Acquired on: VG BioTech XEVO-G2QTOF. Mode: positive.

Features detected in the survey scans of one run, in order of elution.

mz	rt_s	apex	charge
766.383	348	1.0e3	-
151.075	348	9.4e2	-
471.268	348	8.9e2	-
612.288	348	6.6e2	-
1092.510	348	1.1e3	-
1037.496	348	1.0e3	1
1404.074	348	6.0e2	-
1170.959	348	6.2e2	-
1056.482	348	6.6e2	-
937.530	348	6.2e2	-
1414.101	348	6.0e2	1
107.085	348	9.7e2	-
1351.629	348	9.4e2	1
1169.966	348	1.1e3	-
431.222	348	8.6e2	-
1136.440	348	6.5e2	-
1412.589	348	6.2e2	1
1086.482	348	5.6e2	-
1349.608	348	1.5e3	-
999.463	348	9.2e2	1
421.267	348	7.8e2	-
1018.475	348	1.6e3	-
974.536	348	1.2e3	-
1087.476	348	8.5e2	-
1260.010	348	6.2e2	-
265.159	348	1.4e3	-
1259.546	348	6.7e2	1
973.509	348	6.6e2	-
991.544	348	6.5e2	-
467.237	348	6.1e2	-
1331.585	349	9.0e2	1
736.312	349	7.6e2	-
551.217	349	8.7e2	-
1098.431	349	6.7e2	1
1404.595	349	6.2e2	-
1349.594	349	1.6e3	1
471.264	349	8.9e2	-
1259.533	349	6.9e2	2
1037.459	349	6.4e2	-
602.252	349	5.6e2	-
937.509	349	1.1e3	-
973.526	349	1.8e3	-
126.099	349	1.0e3	-
1173.500	349	8.7e2	1
955.533	349	8.2e2	-
1462.073	349	5.6e2	-
1018.462	349	1.1e3	-
95.085	349	6.0e2	-
1037.480	349	1.4e3	-
1333.595	349	6.4e2	-
423.285	349	6.0e2	-
171.091	349	8.9e2	-
991.530	349	7.0e2	1
570.230	349	2.0e3	-
706.342	349	8.0e2	-
1135.472	349	7.4e2	-
423.291	349	6.6e2	-
452.252	350	1.8e3	-
1073.526	350	1.5e3	-
533.213	350	1.1e3	-
1056.492	350	6.3e2	-
938.513	350	6.2e2	-
999.453	350	6.1e2	-
630.286	350	5.8e2	1
265.160	350	1.1e3	-
382.136	350	8.5e2	-
1087.498	350	6.9e2	-
767.375	350	5.8e2	-
623.191	350	7.2e2	-
551.214	350	5.9e2	-
919.497	350	5.9e2	-
955.520	350	1.0e3	-
630.295	350	6.1e2	-
301.180	350	1.9e3	-
1404.087	350	7.4e2	-
471.270	350	6.1e2	-
1413.097	350	7.9e2	-
1350.623	350	6.5e2	-
937.486	350	5.6e2	-
992.546	350	5.6e2	-
973.535	350	1.5e3	1
1173.438	350	6.8e2	-
471.264	351	8.3e2	-
956.527	351	7.0e2	-
1413.605	351	6.7e2	-
974.525	351	6.2e2	-
382.140	351	8.2e2	-
1154.449	351	7.1e2	-
319.191	351	1.8e3	-
991.546	351	7.1e2	-
1018.476	351	7.0e2	-
1154.468	351	6.2e2	-
1173.493	351	1.0e3	-
1170.970	351	6.7e2	-
533.208	352	6.1e2	-
532.324	352	8.4e2	-
623.183	352	7.5e2	-
504.295	352	6.0e2	-
574.278	352	1.3e3	-
1017.457	352	8.4e2	-
203.180	352	8.0e2	-
171.090	352	8.4e2	-
574.284	352	1.9e3	-
1074.518	352	1.6e3	-
513.187	352	6.8e2	-
955.516	352	6.5e2	-
1404.078	352	5.7e2	-
551.220	352	5.6e2	-
488.270	352	2.1e3	-
973.525	352	1.2e3	1
602.265	352	1.1e3	1
532.330	352	1.1e3	-
203.178	352	7.9e2	-
1173.447	352	7.3e2	-
735.311	353	9.0e2	-
575.286	353	8.0e2	-
1092.496	353	7.4e2	1
1074.511	353	1.9e3	-
532.218	353	7.3e2	-
1037.492	353	6.5e2	-
267.175	353	6.0e2	-
532.204	353	9.2e2	-
1153.444	353	8.4e2	-
602.273	353	7.1e2	-
471.270	353	1.4e3	-
1133.464	353	1.3e3	-
284.176	353	5.9e2	-
643.383	353	8.4e2	-
431.221	353	1.2e3	1
1169.970	353	5.8e2	-
435.252	353	9.3e2	-
1075.515	354	9.8e2	1
301.177	354	9.6e2	-
1074.538	354	1.2e3	-
570.237	354	7.6e2	-
453.271	354	6.3e2	-
453.262	354	1.1e3	-
1036.463	354	7.1e2	-
1055.491	354	9.0e2	-
1152.484	354	8.9e2	1
1054.509	354	1.1e3	-
705.346	354	7.0e2	-
431.216	354	7.3e2	-
705.362	354	6.0e2	-
1091.526	354	1.1e3	1
1152.465	354	1.1e3	-
452.247	355	9.7e2	-
532.203	355	7.7e2	-
574.286	355	7.1e2	-
532.210	355	8.2e2	1
501.244	355	7.8e2	-
1152.451	355	6.8e2	-
570.231	355	5.8e2	-
1053.479	356	1.6e3	-
623.188	356	6.7e2	-
431.216	356	5.7e2	-
1071.473	356	1.1e3	-
1073.530	356	7.3e2	-
450.242	356	5.8e2	-
301.180	356	7.1e2	-
467.241	356	1.1e3	-
279.232	357	2.2e3	-
450.237	357	5.6e2	-
600.299	357	1.0e3	-
381.142	357	1.3e3	-
158.961	357	5.7e2	-
280.235	357	7.0e2	-
147.117	357	5.8e2	-
467.238	357	1.2e3	-
601.297	357	6.1e2	-
433.236	358	2.2e3	-
471.270	358	7.3e2	-
203.179	358	1.1e3	-
601.289	358	7.8e2	-
532.329	358	6.6e2	-
549.210	358	8.7e2	-
452.254	358	6.9e2	-
523.199	359	5.9e2	-
442.303	359	1.5e3	-
449.237	359	5.7e2	-
1205.599	359	5.6e2	1
621.373	359	7.7e2	1
549.218	359	7.6e2	-
703.327	359	1.2e3	-
523.209	359	5.6e2	-
601.294	359	6.2e2	-
405.277	359	1.7e3	1
469.252	359	1.6e3	-
705.347	359	7.8e2	-
439.284	360	1.7e3	-
424.293	360	6.7e2	-
421.273	360	5.7e2	-
1004.547	360	5.7e2	-
558.286	361	6.7e2	-
549.224	361	6.4e2	-
546.313	361	5.7e2	-
988.503	361	6.8e2	1
1087.489	361	1.3e3	1
531.224	361	9.4e2	1
781.851	361	5.6e2	-
